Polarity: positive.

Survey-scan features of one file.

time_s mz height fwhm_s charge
453 389.031 6.2e4 17 -
453 222.116 6.0e4 42 -
453 517.097 5.4e4 24 -
453 326.084 5.0e4 17 -
453 183.029 4.7e4 11 -
453 412.108 4.3e4 23 -
453 85.028 4.1e4 18 -
455 308.133 4.5e5 26 1
455 148.097 1.5e5 17 -
455 322.132 9.9e4 23 -
455 289.072 8.2e4 24 -
455 280.135 7.6e4 23 -
455 331.002 4.9e4 45 -
455 344.058 4.6e4 24 -
456 227.055 1.0e5 30 -
456 322.076 9.0e4 27 -
456 147.055 5.0e4 70 -
456 426.104 4.8e4 17 -
456 72.044 4.6e4 29 -
456 480.115 4.5e4 18 -
458 470.131 1.0e5 36 -
458 169.061 6.0e4 30 -
458 127.087 5.4e4 30 -
458 130.086 5.1e4 18 -
458 156.066 4.4e4 23 -
458 147.088 4.3e4 14 -
459 220.095 1.2e5 21 -
459 329.122 6.3e4 21 -
459 353.118 4.5e4 26 -
459 208.093 4.4e4 12 -
459 281.105 4.0e4 21 -
461 323.108 2.7e5 24 -
461 177.062 2.3e5 11 -
461 351.103 2.0e5 15 -
461 204.098 1.5e5 18 -
461 138.076 1.3e5 41 -
461 386.168 1.1e5 21 -
461 319.063 1.0e5 39 -
461 116.104 6.1e4 14 -
461 492.096 6.1e4 15 -
461 786.598 5.0e4 30 -
461 210.112 4.8e4 14 -
461 500.082 4.8e4 17 -
461 309.093 4.0e4 11 -
462 464.081 2.6e5 44 -
462 459.126 1.7e5 44 -
462 252.009 1.4e5 24 -
462 463.086 8.6e4 54 -
462 380.154 8.2e4 23 -
462 388.067 5.3e4 41 -
462 101.023 4.4e4 20 -
462 302.136 4.2e4 9 -
464 331.137 2.7e5 18 -
464 311.108 1.4e5 24 -
464 119.034 9.7e4 20 -
464 130.061 6.8e4 36 -
464 164.143 6.5e4 55 -
464 392.059 5.4e4 29 -
464 458.130 5.0e4 27 -
464 291.082 4.8e4 23 -
464 175.071 4.7e4 27 -
464 144.138 4.0e4 30 -
467 252.107 4.7e5 64 -
467 261.083 2.6e5 12 -
467 277.089 2.3e5 29 -
467 325.124 2.3e5 18 -
467 205.191 2.2e5 71 -
467 117.068 1.1e5 8 -
467 160.133 5.2e4 30 -
467 449.337 4.5e4 51 -
467 123.100 4.2e4 12 -
467 480.056 4.1e4 20 -
467 315.034 4.1e4 12 -
468 218.113 2.3e5 14 -
468 364.156 2.0e5 15 -
468 211.012 1.5e5 15 -
468 354.128 1.3e5 15 -
468 136.062 1.2e5 90 -
468 247.057 5.0e4 14 -
468 167.082 4.1e4 27 -
468 274.187 4.1e4 11 -
468 582.147 4.0e4 15 -
470 376.085 4.6e5 52 1
470 292.113 4.1e5 17 1
470 294.132 2.0e5 14 -
470 296.148 1.2e5 12 -
470 236.064 9.8e4 15 -
470 190.082 9.5e4 17 -
470 290.134 8.5e4 14 -
470 402.075 8.1e4 11 -
470 123.097 4.1e4 26 -
471 231.109 3.7e5 14 1
471 230.113 1.3e5 21 -
471 276.119 1.2e5 15 -
471 236.014 7.4e4 26 -
473 385.128 1.8e5 17 -
473 257.026 8.9e4 21 -
473 189.123 4.0e4 26 -
474 201.087 2.4e5 14 -
474 106.086 2.2e5 23 -
474 378.114 1.7e5 23 -
474 222.043 1.1e5 23 -
474 387.122 8.8e4 15 -
474 175.035 7.1e4 15 -
474 183.076 5.0e4 9 -
474 537.166 4.2e4 32 -
474 493.097 4.1e4 23 -
476 117.068 1.2e5 9 -
476 322.124 9.0e4 15 -
476 350.100 8.0e4 15 -
476 275.074 6.1e4 44 -
476 253.111 4.7e4 48 -
477 218.987 9.7e4 16 -
477 193.083 6.3e4 9 -
477 423.105 5.2e4 32 -
477 338.101 3.9e4 12 -
479 230.186 8.8e4 28 -
479 174.998 5.1e4 33 -
479 146.081 4.8e4 18 -
479 231.124 4.3e4 54 -
480 129.102 1.9e5 103 -
480 163.108 1.6e5 16 -
480 116.067 1.4e5 39 -
480 116.067 1.4e5 22 -
480 344.115 8.5e4 10 -
480 486.063 7.3e4 38 -
480 379.097 6.9e4 15 -
480 164.067 6.7e4 39 -
480 147.092 5.5e4 42 -
480 255.008 5.4e4 42 -
480 158.092 4.8e4 16 -
480 166.045 4.1e4 9 -
482 116.038 9.1e4 16 -
482 167.052 8.5e4 7 -
482 123.040 7.4e4 43 -
482 151.023 6.6e4 7 -
482 368.098 6.6e4 48 -
482 331.113 6.1e4 12 -
482 244.129 6.0e4 13 -
482 138.091 5.8e4 63 -
482 208.065 5.7e4 15 -
482 172.057 5.3e4 9 -
482 465.085 4.8e4 26 -
482 308.097 4.3e4 12 -
483 178.123 1.8e5 54 -
483 261.108 9.6e4 16 -
483 194.049 9.2e4 15 -
483 156.039 7.7e4 13 -
483 188.035 5.5e4 12 -
483 223.100 5.1e4 36 -
483 177.160 5.1e4 33 -
485 167.053 9.4e4 10 -
485 153.040 8.0e4 12 -
485 156.991 4.4e4 30 -
485 832.112 4.3e4 10 -
486 442.977 4.0e5 13 1
486 77.027 2.3e5 13 -
486 173.066 1.8e5 12 -
486 245.126 1.7e5 18 -
486 74.023 1.5e5 13 -
486 592.994 1.5e5 10 -
486 174.071 1.4e5 13 -
486 229.043 1.1e5 16 -
486 78.036 1.1e5 10 -
486 166.046 9.9e4 10 -
486 173.073 7.5e4 10 -
486 75.026 6.7e4 10 -
486 575.967 6.7e4 13 -
486 271.151 5.8e4 31 -
486 721.505 5.6e4 39 -
486 169.061 4.7e4 18 -
486 186.124 4.1e4 25 -
486 309.987 4.0e4 12 -
488 810.132 3.8e5 16 1
488 102.128 2.1e5 55 -
488 279.046 1.4e5 16 -
488 130.159 1.2e5 85 -
488 312.996 1.0e5 15 -
488 156.076 9.5e4 10 -
488 409.125 8.6e4 27 -
488 383.153 8.2e4 10 -
488 107.065 6.1e4 10 -
488 406.131 5.9e4 12 -
488 209.003 4.5e4 10 -
489 272.134 6.8e4 33 -
489 419.060 4.7e4 12 -
491 247.128 3.2e5 18 -
491 138.079 9.6e4 15 -
491 225.048 8.1e4 9 -
491 168.077 7.1e4 13 -
491 144.096 5.1e4 21 -
491 287.087 4.9e4 15 -
492 167.045 4.2e5 13 -
492 137.035 3.2e5 13 -
492 236.150 9.1e4 15 -
492 279.118 6.1e4 9 -
492 423.182 4.9e4 22 -
494 158.154 2.1e5 88 -
494 326.088 2.0e5 21 -
494 472.168 1.6e5 12 -
